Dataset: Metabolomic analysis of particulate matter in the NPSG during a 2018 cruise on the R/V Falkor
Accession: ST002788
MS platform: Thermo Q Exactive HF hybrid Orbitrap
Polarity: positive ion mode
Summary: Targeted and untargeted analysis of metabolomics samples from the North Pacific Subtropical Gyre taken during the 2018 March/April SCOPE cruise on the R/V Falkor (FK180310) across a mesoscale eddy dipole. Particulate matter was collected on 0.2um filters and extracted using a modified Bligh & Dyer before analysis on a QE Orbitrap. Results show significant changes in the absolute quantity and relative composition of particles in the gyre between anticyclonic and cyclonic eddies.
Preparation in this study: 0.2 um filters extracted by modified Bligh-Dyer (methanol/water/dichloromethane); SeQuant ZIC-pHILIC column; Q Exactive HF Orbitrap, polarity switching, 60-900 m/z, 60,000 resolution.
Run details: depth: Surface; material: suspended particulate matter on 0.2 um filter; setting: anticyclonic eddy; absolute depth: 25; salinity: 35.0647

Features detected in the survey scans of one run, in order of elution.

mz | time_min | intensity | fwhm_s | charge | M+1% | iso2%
352.896 | 19.59 | 1.1e5 | 25 | - | - | -
310.906 | 19.59 | 1.1e5 | 22 | - | - | -
165.031 | 19.59 | 1.0e5 | 28 | - | - | -
220.990 | 19.59 | 7.9e4 | 24 | - | - | -
285.961 | 19.59 | 5.5e4 | 14 | - | - | -
89.108 | 19.59 | 5.3e4 | 33 | - | - | -
82.978 | 19.59 | 4.7e4 | 17 | - | - | -
614.805 | 19.61 | 1.4e5 | 4 | - | - | -
174.947 | 19.61 | 1.1e5 | 33 | - | - | -
152.128 | 19.61 | 5.5e4 | 28 | - | - | -
249.185 | 19.61 | 5.1e4 | 24 | - | - | -
80.980 | 19.62 | 3.0e5 | 30 | - | - | -
376.878 | 19.62 | 1.2e5 | 23 | - | - | -
90.092 | 19.62 | 6.1e4 | 366 | - | - | -
186.912 | 19.62 | 6.1e4 | 7 | - | - | -
416.871 | 19.64 | 2.9e5 | 26 | - | - | -
351.900 | 19.64 | 1.2e5 | 19 | - | - | -
522.836 | 19.64 | 9.4e4 | 14 | - | - | -
484.841 | 19.64 | 7.3e4 | 11 | - | - | -
128.845 | 19.64 | 6.9e4 | 9 | - | - | -
335.978 | 19.64 | 6.1e4 | 7 | - | - | -
220.953 | 19.64 | 5.4e4 | 17 | - | - | -
163.978 | 19.65 | 1.3e5 | 31 | - | - | -
158.154 | 19.65 | 7.5e4 | 8 | - | - | -
160.965 | 19.67 | 3.3e5 | 38 | - | - | -
123.010 | 19.67 | 1.0e5 | 29 | - | - | -
149.117 | 19.67 | 8.2e4 | 42 | - | - | -
210.160 | 19.67 | 6.8e4 | 6 | - | - | -
164.034 | 19.67 | 6.1e4 | 20 | - | - | -
313.163 | 19.67 | 5.8e4 | 6 | - | - | -
482.843 | 19.68 | 2.2e5 | 23 | 1 | 41 | -
254.932 | 19.68 | 2.1e5 | 76 | - | - | -
129.031 | 19.68 | 1.4e5 | 5 | - | - | -
392.856 | 19.68 | 1.2e5 | 17 | - | - | -
417.872 | 19.68 | 1.0e5 | 19 | - | - | -
80.948 | 19.68 | 9.2e4 | 29 | - | - | -
128.817 | 19.68 | 7.4e4 | 10 | - | - | -
275.940 | 19.68 | 6.9e4 | 5 | - | - | -
141.001 | 19.68 | 6.0e4 | 126 | - | - | -
163.000 | 19.68 | 5.9e4 | 14 | - | - | -
285.131 | 19.70 | 1.1e5 | 9 | - | - | -
418.869 | 19.70 | 1.0e5 | 20 | - | - | -
313.997 | 19.70 | 9.5e4 | 15 | - | - | -
163.996 | 19.70 | 6.8e4 | 18 | - | - | -
187.978 | 19.70 | 6.7e4 | 25 | - | - | -
327.142 | 19.70 | 6.2e4 | 16 | - | - | -
94.546 | 19.71 | 3.5e5 | 9 | - | - | -
334.865 | 19.71 | 2.9e5 | 36 | - | - | -
101.071 | 19.71 | 8.0e4 | 5 | - | - | -
251.125 | 19.71 | 6.0e4 | 5 | - | - | -
118.123 | 19.71 | 5.8e4 | 35 | - | - | -
164.921 | 19.71 | 5.5e4 | 18 | - | - | -
60.045 | 19.73 | 2.3e5 | 83 | - | - | -
121.966 | 19.73 | 9.9e4 | 322 | - | - | -
548.815 | 19.74 | 2.0e5 | 20 | - | - | -
237.110 | 19.74 | 9.9e4 | 15 | - | - | -
564.791 | 19.74 | 8.1e4 | 12 | - | - | -
84.056 | 19.74 | 8.1e4 | 263 | - | - | -
237.146 | 19.74 | 7.0e4 | 22 | - | - | -
242.914 | 19.76 | 3.2e5 | 27 | - | - | -
266.929 | 19.76 | 3.1e5 | 42 | - | - | -
129.332 | 19.76 | 3.0e5 | 11 | - | - | -
90.977 | 19.76 | 9.7e4 | 18 | - | - | -
236.072 | 19.76 | 9.7e4 | 4 | - | - | -
341.157 | 19.76 | 7.7e4 | 19 | - | - | -
122.072 | 19.76 | 5.9e4 | 147 | - | - | -
467.848 | 19.77 | 7.3e4 | 8 | - | - | -
294.952 | 19.80 | 2.1e5 | 18 | - | - | -
440.829 | 19.82 | 3.5e5 | 23 | - | - | -
214.939 | 19.82 | 2.6e5 | 43 | - | - | -
438.865 | 19.82 | 2.6e5 | 30 | - | - | -
334.898 | 19.82 | 1.7e5 | 48 | - | - | -
128.877 | 19.82 | 1.5e5 | 8 | - | - | -
234.077 | 19.82 | 1.3e5 | 44 | - | - | -
189.957 | 19.82 | 1.1e5 | 31 | - | - | -
102.975 | 19.82 | 9.2e4 | 12 | - | - | -
675.841 | 19.82 | 8.1e4 | 11 | - | - | -
532.814 | 19.83 | 3.2e5 | 50 | - | - | -
283.115 | 19.83 | 1.0e5 | 26 | - | - | -
318.191 | 19.83 | 1.0e5 | 9 | - | - | -
497.831 | 19.83 | 9.4e4 | 11 | - | - | -
554.816 | 19.83 | 9.3e4 | 9 | - | - | -
311.146 | 19.83 | 8.7e4 | 25 | - | - | -
295.152 | 19.83 | 8.5e4 | 20 | - | - | -
294.874 | 19.83 | 7.3e4 | 23 | - | - | -
418.847 | 19.85 | 1.3e5 | 13 | - | - | -
226.905 | 19.85 | 1.2e5 | 17 | - | - | -
267.121 | 19.85 | 1.1e5 | 16 | - | - | -
60.064 | 19.85 | 1.0e5 | 34 | - | - | -
285.131 | 19.85 | 8.1e4 | 7 | - | - | -
111.056 | 19.85 | 7.6e4 | 6 | - | - | -
61.975 | 19.85 | 6.2e4 | 10 | - | - | -
103.956 | 19.86 | 1.1e5 | 596 | - | - | -
269.136 | 19.86 | 9.7e4 | 31 | - | - | -
113.060 | 19.86 | 7.8e4 | 8 | - | - | -
393.864 | 19.86 | 6.9e4 | 6 | - | - | -
229.950 | 19.88 | 1.6e5 | 39 | - | - | -
188.948 | 19.88 | 1.4e5 | 12 | - | - | -
591.358 | 19.88 | 1.3e5 | 5 | - | - | -
329.157 | 19.88 | 1.0e5 | 47 | - | - | -
294.913 | 19.88 | 9.0e4 | 6 | - | - | -
149.117 | 19.88 | 8.6e4 | 10 | - | - | -
506.835 | 19.88 | 8.3e4 | 15 | - | - | -
445.354 | 19.88 | 6.9e4 | 8 | - | - | -
103.051 | 19.89 | 1.4e5 | 18 | - | - | -
398.841 | 19.89 | 1.1e5 | 20 | - | - | -
848.719 | 19.89 | 8.6e4 | 9 | - | - | -
115.123 | 19.89 | 7.4e4 | 6 | - | - | -
413.861 | 19.91 | 1.4e5 | 15 | - | - | -
654.779 | 19.91 | 1.1e5 | 23 | - | - | -
165.071 | 19.91 | 9.9e4 | 11 | - | - | -
571.811 | 19.92 | 2.7e5 | 22 | - | - | -
425.853 | 19.92 | 2.3e5 | 52 | - | - | -
352.876 | 19.92 | 1.9e5 | 26 | - | - | -
332.869 | 19.92 | 1.7e5 | 27 | - | - | -
866.758 | 19.92 | 1.4e5 | 8 | - | - | -
228.941 | 19.92 | 1.2e5 | 32 | - | - | -
678.817 | 19.92 | 1.1e5 | 5 | - | - | -
870.702 | 19.92 | 1.1e5 | 11 | - | - | -
86.061 | 19.92 | 1.0e5 | 9 | - | - | -
540.347 | 19.92 | 9.6e4 | 8 | - | - | -
675.841 | 19.94 | 1.4e5 | 6 | - | - | -
467.847 | 19.94 | 9.8e4 | 6 | - | - | -
443.905 | 19.94 | 9.6e4 | 13 | - | - | -
113.071 | 19.94 | 8.6e4 | 53 | - | - | -
212.033 | 19.94 | 8.3e4 | 12 | - | - | -
170.117 | 19.94 | 7.0e4 | 9 | - | - | -
254.914 | 19.95 | 1.4e5 | 40 | - | - | -
506.874 | 19.95 | 1.1e5 | 9 | - | - | -
158.027 | 19.95 | 1.1e5 | 7 | - | - | -
604.318 | 19.95 | 1.0e5 | 11 | - | - | -
129.031 | 19.97 | 2.7e5 | 41 | - | - | -
360.922 | 19.97 | 1.1e5 | 7 | - | - | -
84.964 | 19.97 | 1.1e5 | 27 | - | - | -
253.105 | 19.98 | 2.0e5 | 84 | - | - | -
83.536 | 19.98 | 1.3e5 | 11 | - | - | -
142.967 | 19.98 | 8.7e4 | 13 | - | - | -
689.773 | 20.00 | 1.4e5 | 8 | - | - | -
103.956 | 20.00 | 8.4e4 | 8 | - | - | -
748.833 | 20.01 | 1.1e5 | 13 | - | - | -
624.330 | 20.01 | 9.2e4 | 5 | - | - | -
181.123 | 20.01 | 8.9e4 | 6 | - | - | -
360.896 | 20.01 | 8.6e4 | 25 | - | - | -
443.838 | 20.01 | 8.6e4 | 7 | - | - | -
255.120 | 20.01 | 8.3e4 | 4 | - | - | -
455.864 | 20.03 | 1.5e5 | 21 | - | - | -
60.056 | 20.03 | 1.2e5 | 19 | - | - | -
211.094 | 20.03 | 1.0e5 | 36 | - | - | -
74.061 | 20.06 | 1.7e5 | 425 | - | - | -
128.876 | 20.06 | 1.5e5 | 29 | - | - | -
227.971 | 20.06 | 1.5e5 | 35 | - | - | -
128.847 | 20.06 | 1.5e5 | 13 | - | - | -
744.745 | 20.06 | 1.2e5 | 5 | - | - | -
317.916 | 20.06 | 1.0e5 | 15 | - | - | -
444.855 | 20.07 | 2.9e5 | 54 | - | - | -
638.779 | 20.07 | 2.1e5 | 17 | - | - | -
637.782 | 20.07 | 2.0e5 | 28 | - | - | -
544.829 | 20.07 | 1.8e5 | 75 | - | - | -
488.832 | 20.07 | 1.8e5 | 17 | - | - | -
275.940 | 20.07 | 1.4e5 | 6 | - | - | -
467.847 | 20.07 | 1.3e5 | 8 | - | - | -
129.063 | 20.07 | 1.2e5 | 5 | - | - | -
251.126 | 20.07 | 1.1e5 | 5 | - | - | -
750.803 | 20.07 | 9.9e4 | 6 | - | - | -
121.967 | 20.07 | 9.6e4 | 8 | - | - | -
188.948 | 20.07 | 8.6e4 | 9 | - | - | -
478.840 | 20.09 | 1.7e5 | 13 | - | - | -
622.358 | 20.09 | 1.3e5 | 10 | - | - | -
85.077 | 20.09 | 1.1e5 | 8 | - | - | -
128.992 | 20.09 | 1.0e5 | 12 | - | - | -
593.329 | 20.09 | 9.8e4 | 11 | - | - | -
165.012 | 20.09 | 9.3e4 | 7 | - | - | -
227.325 | 20.10 | 1.8e5 | 31 | - | - | -
600.814 | 20.10 | 1.5e5 | 12 | - | - | -
237.110 | 20.10 | 1.1e5 | 12 | - | - | -
86.061 | 20.10 | 7.9e4 | 5 | - | - | -
209.942 | 20.12 | 1.0e5 | 22 | - | - | -
790.323 | 20.13 | 1.6e5 | 7 | - | - | -
443.905 | 20.13 | 1.2e5 | 16 | - | - | -
635.322 | 20.13 | 1.2e5 | 12 | - | - | -
711.758 | 20.13 | 1.2e5 | 5 | - | - | -
781.802 | 20.13 | 1.1e5 | 20 | - | - | -
210.943 | 20.13 | 9.4e4 | 10 | - | - | -
751.773 | 20.15 | 1.8e5 | 24 | - | - | -
731.760 | 20.15 | 1.1e5 | 4 | - | - | -
103.051 | 20.16 | 1.3e5 | 25 | - | - | -
626.296 | 20.16 | 1.1e5 | 14 | - | - | -
271.116 | 20.16 | 9.3e4 | 17 | - | - | -
110.072 | 20.16 | 8.2e4 | 7 | - | - | -
506.874 | 20.18 | 1.3e5 | 4 | - | - | -
594.833 | 20.18 | 1.2e5 | 8 | - | - | -
832.314 | 20.18 | 1.2e5 | 9 | - | - | -
743.749 | 20.18 | 1.1e5 | 14 | - | - | -
116.071 | 20.18 | 1.0e5 | 12 | - | - | -
294.913 | 20.18 | 8.6e4 | 12 | - | - | -
382.867 | 20.19 | 2.3e5 | 32 | - | - | -
782.737 | 20.19 | 1.6e5 | 53 | - | - | -
90.526 | 20.19 | 1.5e5 | 32 | - | - | -
227.330 | 20.19 | 1.4e5 | 5 | - | - | -
666.817 | 20.19 | 7.6e4 | 5 | - | - | -
